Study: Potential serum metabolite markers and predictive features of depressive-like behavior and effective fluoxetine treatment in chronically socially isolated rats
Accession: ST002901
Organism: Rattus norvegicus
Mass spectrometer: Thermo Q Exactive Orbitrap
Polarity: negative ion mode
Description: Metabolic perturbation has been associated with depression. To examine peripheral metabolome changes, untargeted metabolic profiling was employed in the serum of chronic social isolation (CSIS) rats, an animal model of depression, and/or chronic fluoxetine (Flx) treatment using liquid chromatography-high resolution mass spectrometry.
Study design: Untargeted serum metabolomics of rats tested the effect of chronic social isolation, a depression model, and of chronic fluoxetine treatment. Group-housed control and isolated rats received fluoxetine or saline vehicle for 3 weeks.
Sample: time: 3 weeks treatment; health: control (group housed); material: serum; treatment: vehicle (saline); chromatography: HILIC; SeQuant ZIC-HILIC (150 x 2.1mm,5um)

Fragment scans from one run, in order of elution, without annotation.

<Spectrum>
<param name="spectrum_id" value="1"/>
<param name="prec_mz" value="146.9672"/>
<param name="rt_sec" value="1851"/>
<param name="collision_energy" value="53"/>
<MZ>61.988 62.637 65.375 72.307 143.445</MZ>
<relInt>9999 200 239 231 236</relInt>
</Spectrum>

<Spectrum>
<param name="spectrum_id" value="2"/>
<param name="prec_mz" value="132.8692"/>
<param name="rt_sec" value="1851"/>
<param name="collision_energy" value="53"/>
<MZ>51.464 56.680 62.118 132.869</MZ>
<relInt>1830 1920 2306 9999</relInt>
</Spectrum>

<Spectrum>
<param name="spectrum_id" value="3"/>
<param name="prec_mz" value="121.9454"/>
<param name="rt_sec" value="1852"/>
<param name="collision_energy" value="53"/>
<MZ>50.035 51.014 61.988 62.924 64.064 66.062 68.004 76.014 77.019 78.956 82.934 85.985 88.018 90.068 92.876 100.047</MZ>
<relInt>818 717 9999 762 882 839 809 752 882 1003 914 807 948 1161 999 900</relInt>
</Spectrum>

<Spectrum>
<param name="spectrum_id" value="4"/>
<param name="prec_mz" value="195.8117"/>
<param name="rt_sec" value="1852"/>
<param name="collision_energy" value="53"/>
<MZ>66.509 79.673 103.192 160.843</MZ>
<relInt>2357 2440 2649 9999</relInt>
</Spectrum>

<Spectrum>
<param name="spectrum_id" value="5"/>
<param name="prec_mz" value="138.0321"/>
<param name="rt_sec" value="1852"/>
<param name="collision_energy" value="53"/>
<MZ>51.523 54.390 57.011 58.226 73.596 93.572 100.240 112.686 116.917</MZ>
<relInt>7778 6728 7582 6572 7875 9999 9833 8149 9325</relInt>
</Spectrum>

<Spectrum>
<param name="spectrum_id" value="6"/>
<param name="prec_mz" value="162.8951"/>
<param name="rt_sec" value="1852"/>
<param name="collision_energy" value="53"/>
<MZ>72.771 73.498 86.060 122.198</MZ>
<relInt>7540 7325 9999 8394</relInt>
</Spectrum>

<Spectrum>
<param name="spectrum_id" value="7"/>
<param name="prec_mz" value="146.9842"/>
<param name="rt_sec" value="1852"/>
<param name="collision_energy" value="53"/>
<MZ>61.988 90.052 91.041 91.975 99.066</MZ>
<relInt>9999 290 265 380 308</relInt>
</Spectrum>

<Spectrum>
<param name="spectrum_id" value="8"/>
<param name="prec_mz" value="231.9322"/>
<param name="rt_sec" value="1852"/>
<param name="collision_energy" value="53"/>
<MZ>53.790 59.317 61.932 61.988 67.667 91.222 105.686 127.213</MZ>
<relInt>6918 6952 7690 9999 7655 8144 8461 8031</relInt>
</Spectrum>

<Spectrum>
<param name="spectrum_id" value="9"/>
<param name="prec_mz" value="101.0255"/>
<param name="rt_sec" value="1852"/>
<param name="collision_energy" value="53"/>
<MZ>50.532 62.209 63.671 67.698 68.241 70.145 73.612 76.890 80.147 85.713 94.775 99.408</MZ>
<relInt>8746 9427 7924 8182 9615 7944 8754 7599 7454 9467 9999 7556</relInt>
</Spectrum>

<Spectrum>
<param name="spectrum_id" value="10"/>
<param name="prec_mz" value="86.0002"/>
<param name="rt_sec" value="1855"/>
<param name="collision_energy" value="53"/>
<MZ>62.463 76.971 86.000</MZ>
<relInt>1686 2239 9999</relInt>
</Spectrum>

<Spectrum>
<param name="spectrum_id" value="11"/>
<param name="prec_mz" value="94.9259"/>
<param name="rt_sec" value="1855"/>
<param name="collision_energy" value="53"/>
<MZ>53.175 74.077 80.792</MZ>
<relInt>8329 9999 9833</relInt>
</Spectrum>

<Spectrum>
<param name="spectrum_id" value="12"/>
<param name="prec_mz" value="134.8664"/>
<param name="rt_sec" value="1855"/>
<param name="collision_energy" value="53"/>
<MZ>50.928 110.935 134.867</MZ>
<relInt>1903 2536 9999</relInt>
</Spectrum>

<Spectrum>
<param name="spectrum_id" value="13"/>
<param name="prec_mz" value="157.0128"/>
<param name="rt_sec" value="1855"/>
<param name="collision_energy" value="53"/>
<MZ>89.025 91.976 117.853 129.017</MZ>
<relInt>7231 9999 5844 6474</relInt>
</Spectrum>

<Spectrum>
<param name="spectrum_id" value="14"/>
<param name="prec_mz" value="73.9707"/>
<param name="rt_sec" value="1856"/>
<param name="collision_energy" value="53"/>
<MZ>54.032 59.654 65.988 67.532 71.039</MZ>
<relInt>8979 9335 9687 9999 8515</relInt>
</Spectrum>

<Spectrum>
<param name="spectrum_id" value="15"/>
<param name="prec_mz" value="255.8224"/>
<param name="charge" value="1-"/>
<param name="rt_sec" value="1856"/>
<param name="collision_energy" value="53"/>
<MZ>60.073 91.999 105.030 142.846 143.953 196.135</MZ>
<relInt>6899 7934 8134 7494 8373 9999</relInt>
</Spectrum>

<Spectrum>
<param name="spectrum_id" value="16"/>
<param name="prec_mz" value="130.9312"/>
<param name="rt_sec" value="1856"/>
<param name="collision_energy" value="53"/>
<MZ>56.133 56.680 61.756 72.178 75.642 84.632 95.521 109.194 112.766</MZ>
<relInt>6860 8329 7074 7441 7455 8149 8710 8217 9999</relInt>
</Spectrum>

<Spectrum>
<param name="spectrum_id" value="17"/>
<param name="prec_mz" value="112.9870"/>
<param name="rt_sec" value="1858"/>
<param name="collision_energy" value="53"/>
<MZ>53.710 60.369 66.336 68.996 105.543</MZ>
<relInt>976 1021 1026 9999 1224</relInt>
</Spectrum>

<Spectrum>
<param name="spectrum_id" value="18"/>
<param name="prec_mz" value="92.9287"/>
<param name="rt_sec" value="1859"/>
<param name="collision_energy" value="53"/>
<MZ>65.014 82.053 92.929</MZ>
<relInt>9999 9623 9043</relInt>
</Spectrum>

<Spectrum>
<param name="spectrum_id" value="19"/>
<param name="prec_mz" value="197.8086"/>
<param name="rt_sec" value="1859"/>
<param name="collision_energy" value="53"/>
<MZ>59.623 89.658 97.191 105.339 115.052 162.840 187.764 197.809</MZ>
<relInt>4426 4419 4270 4931 5087 9999 4521 6054</relInt>
</Spectrum>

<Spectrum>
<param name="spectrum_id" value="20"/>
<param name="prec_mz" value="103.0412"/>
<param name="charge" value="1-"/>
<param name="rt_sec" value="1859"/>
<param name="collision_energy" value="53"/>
<MZ>50.991 58.063 60.098 61.228 63.587 69.497</MZ>
<relInt>7597 7480 9169 7909 7914 9999</relInt>
</Spectrum>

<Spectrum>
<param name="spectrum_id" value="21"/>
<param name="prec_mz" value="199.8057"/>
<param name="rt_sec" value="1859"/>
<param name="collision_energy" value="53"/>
<MZ>58.471 58.731 59.808 74.938 101.370 178.530 179.722 190.931 196.691</MZ>
<relInt>8110 8373 7421 8944 7914 8095 8319 9999 9848</relInt>
</Spectrum>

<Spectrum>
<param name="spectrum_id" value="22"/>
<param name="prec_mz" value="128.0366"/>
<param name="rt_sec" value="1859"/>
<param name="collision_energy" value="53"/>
<MZ>51.504 53.625 54.778 58.174 72.266 78.254 78.969</MZ>
<relInt>8407 8100 8393 9340 8857 9999 9110</relInt>
</Spectrum>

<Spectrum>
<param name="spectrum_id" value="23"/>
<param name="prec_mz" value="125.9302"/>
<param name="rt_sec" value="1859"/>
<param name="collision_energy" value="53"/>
<MZ>71.989 91.971 91.977 123.099</MZ>
<relInt>8363 9926 9999 9032</relInt>
</Spectrum>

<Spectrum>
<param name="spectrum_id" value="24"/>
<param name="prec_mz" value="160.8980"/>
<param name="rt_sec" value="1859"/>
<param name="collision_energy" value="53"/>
<MZ>54.129 59.508 65.612 70.668 71.113 91.975 102.005</MZ>
<relInt>8581 7670 8439 8191 7951 9999 9144</relInt>
</Spectrum>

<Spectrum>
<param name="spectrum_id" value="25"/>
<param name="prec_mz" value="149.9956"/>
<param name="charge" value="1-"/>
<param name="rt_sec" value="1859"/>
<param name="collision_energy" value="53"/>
<MZ>60.014 67.913 79.075 142.119</MZ>
<relInt>7987 8437 8158 9999</relInt>
</Spectrum>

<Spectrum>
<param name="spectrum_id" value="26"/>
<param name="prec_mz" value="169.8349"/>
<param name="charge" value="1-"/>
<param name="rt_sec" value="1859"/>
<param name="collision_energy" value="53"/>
<MZ>57.322 63.234 63.470 65.384 81.420 82.780 107.284 110.390 157.490</MZ>
<relInt>6640 7665 7026 7563 7612 9130 7167 7690 9999</relInt>
</Spectrum>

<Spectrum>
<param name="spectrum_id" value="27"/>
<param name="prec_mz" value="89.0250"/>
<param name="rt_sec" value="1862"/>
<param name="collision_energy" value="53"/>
<MZ>59.480 71.014 87.010 89.025</MZ>
<relInt>104 366 154 9999</relInt>
</Spectrum>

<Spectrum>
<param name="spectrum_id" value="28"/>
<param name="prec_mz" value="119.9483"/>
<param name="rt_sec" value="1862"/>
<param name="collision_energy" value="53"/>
<MZ>51.044 54.903 61.988 95.069 102.105</MZ>
<relInt>290 328 9999 355 366</relInt>
</Spectrum>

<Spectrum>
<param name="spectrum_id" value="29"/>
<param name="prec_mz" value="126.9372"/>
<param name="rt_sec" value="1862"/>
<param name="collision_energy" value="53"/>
<MZ>64.871 79.913 82.947</MZ>
<relInt>3603 3896 9999</relInt>
</Spectrum>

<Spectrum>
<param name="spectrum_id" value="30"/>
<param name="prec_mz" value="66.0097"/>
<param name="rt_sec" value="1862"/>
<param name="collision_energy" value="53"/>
<MZ>50.992 62.199 62.935 66.010</MZ>
<relInt>464 464 502 9999</relInt>
</Spectrum>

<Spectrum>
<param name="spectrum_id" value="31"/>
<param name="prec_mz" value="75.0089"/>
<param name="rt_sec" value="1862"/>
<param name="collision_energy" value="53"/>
<MZ>75.009</MZ>
<relInt>9999</relInt>
</Spectrum>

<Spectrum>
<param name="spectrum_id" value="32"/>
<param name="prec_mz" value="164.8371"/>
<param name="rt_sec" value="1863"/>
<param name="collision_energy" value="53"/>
<MZ>53.132 77.330 87.300 91.973 149.281</MZ>
<relInt>6415 7289 7289 7240 9999</relInt>
</Spectrum>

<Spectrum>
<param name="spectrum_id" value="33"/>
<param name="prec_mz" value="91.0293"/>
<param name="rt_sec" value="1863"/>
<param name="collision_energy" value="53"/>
<MZ>50.893 61.718 72.476 79.420</MZ>
<relInt>5878 6591 7358 9999</relInt>
</Spectrum>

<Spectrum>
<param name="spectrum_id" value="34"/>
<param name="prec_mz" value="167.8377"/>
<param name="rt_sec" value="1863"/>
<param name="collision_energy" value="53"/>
<MZ>59.745 85.515 132.869 158.334</MZ>
<relInt>5439 6240 9999 8002</relInt>
</Spectrum>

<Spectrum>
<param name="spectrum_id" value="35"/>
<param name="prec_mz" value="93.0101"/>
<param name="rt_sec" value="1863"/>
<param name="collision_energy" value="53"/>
<MZ>65.015 85.995 93.010</MZ>
<relInt>9999 4090 6457</relInt>
</Spectrum>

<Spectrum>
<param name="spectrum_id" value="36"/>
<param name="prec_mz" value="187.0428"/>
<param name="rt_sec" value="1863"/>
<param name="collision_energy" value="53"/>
<MZ>69.140 91.975 95.280 104.550 109.776 187.043</MZ>
<relInt>6176 6249 7011 5195 5639 9999</relInt>
</Spectrum>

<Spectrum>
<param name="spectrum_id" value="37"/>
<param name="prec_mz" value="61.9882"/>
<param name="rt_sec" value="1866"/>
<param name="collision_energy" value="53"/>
<MZ>61.988</MZ>
<relInt>9999</relInt>
</Spectrum>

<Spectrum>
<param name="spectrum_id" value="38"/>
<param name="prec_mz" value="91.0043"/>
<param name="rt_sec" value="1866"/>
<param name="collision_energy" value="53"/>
<MZ>52.894 54.017 55.009 59.976 61.085 70.046 76.094 80.979 81.037</MZ>
<relInt>9774 8598 6948 7450 7592 8280 9086 9008 9999</relInt>
</Spectrum>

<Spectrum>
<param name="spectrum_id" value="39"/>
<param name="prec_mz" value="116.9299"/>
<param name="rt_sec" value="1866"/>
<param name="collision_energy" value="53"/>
<MZ>50.521 53.108 60.702 87.316 99.927 116.930</MZ>
<relInt>1180 1211 1363 1521 9999 6664</relInt>
</Spectrum>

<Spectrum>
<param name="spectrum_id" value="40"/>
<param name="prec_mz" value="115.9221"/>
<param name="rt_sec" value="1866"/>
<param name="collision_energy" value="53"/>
<MZ>50.211 59.720 66.773 74.073 74.612 111.955</MZ>
<relInt>7509 8290 9999 8036 9174 9750</relInt>
</Spectrum>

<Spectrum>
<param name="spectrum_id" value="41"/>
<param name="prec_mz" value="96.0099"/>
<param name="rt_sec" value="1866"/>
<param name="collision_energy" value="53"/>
<MZ>60.608 68.014 71.121 72.851 79.178 79.465</MZ>
<relInt>4087 9999 4438 5078 4436 4733</relInt>
</Spectrum>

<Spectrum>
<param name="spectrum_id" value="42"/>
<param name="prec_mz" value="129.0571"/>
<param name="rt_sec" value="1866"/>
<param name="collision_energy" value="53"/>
<MZ>65.636 68.133 71.210 71.564 84.944 89.260 91.975 93.471 106.865</MZ>
<relInt>4519 3774 4948 4170 9999 3838 7323 3886 5820</relInt>
</Spectrum>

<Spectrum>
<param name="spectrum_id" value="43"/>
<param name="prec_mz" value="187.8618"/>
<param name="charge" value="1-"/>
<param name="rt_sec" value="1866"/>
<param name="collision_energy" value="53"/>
<MZ>61.099 61.988 95.017 106.621 116.421 116.771 130.817 152.652</MZ>
<relInt>5004 9999 5356 5629 7299 6083 5771 5942</relInt>
</Spectrum>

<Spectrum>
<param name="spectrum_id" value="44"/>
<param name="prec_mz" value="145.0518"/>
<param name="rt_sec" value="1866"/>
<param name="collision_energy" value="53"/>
<MZ>53.434 79.161 85.540 94.856 96.077 96.124 108.669 124.682</MZ>
<relInt>7978 8197 8388 8485 8041 8935 9999 9691</relInt>
</Spectrum>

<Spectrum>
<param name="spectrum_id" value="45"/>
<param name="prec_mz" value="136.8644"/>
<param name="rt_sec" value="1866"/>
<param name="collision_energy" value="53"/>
<MZ>65.995 75.987 107.877 136.864</MZ>
<relInt>4853 6240 6210 9999</relInt>
</Spectrum>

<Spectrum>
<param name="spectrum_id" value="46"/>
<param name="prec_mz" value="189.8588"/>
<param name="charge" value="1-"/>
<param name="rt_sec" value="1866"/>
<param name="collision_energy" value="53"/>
<MZ>53.406 68.813 69.317 71.964 73.540 73.557 91.866 108.307 143.866</MZ>
<relInt>6689 9511 8471 9174 8402 8261 9330 8896 9999</relInt>
</Spectrum>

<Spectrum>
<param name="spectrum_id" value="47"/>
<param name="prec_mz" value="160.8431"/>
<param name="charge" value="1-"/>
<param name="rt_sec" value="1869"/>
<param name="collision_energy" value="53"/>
<MZ>50.542 52.542 55.060 57.640 73.390 76.311 82.603 87.410 100.259</MZ>
<relInt>6811 8134 7895 8178 9999 9237 9838 9403 8466</relInt>
</Spectrum>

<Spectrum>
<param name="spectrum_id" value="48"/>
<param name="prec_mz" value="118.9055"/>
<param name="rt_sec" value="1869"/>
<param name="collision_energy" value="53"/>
<MZ>50.005 50.999 73.710 76.308</MZ>
<relInt>7665 9677 8930 9999</relInt>
</Spectrum>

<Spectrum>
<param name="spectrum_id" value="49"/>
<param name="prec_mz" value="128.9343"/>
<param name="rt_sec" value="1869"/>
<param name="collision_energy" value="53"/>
<MZ>55.023 97.013</MZ>
<relInt>8388 9999</relInt>
</Spectrum>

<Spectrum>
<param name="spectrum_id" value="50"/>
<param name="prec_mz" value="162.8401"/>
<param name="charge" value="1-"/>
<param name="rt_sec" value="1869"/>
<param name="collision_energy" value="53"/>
<MZ>50.985 60.042 138.116 162.841</MZ>
<relInt>4790 4755 7641 9999</relInt>
</Spectrum>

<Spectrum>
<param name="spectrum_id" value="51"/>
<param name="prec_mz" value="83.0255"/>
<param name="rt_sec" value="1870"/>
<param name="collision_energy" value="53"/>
<MZ>67.687 69.486 79.238 79.946 83.026</MZ>
<relInt>2881 3071 3530 3401 9999</relInt>
</Spectrum>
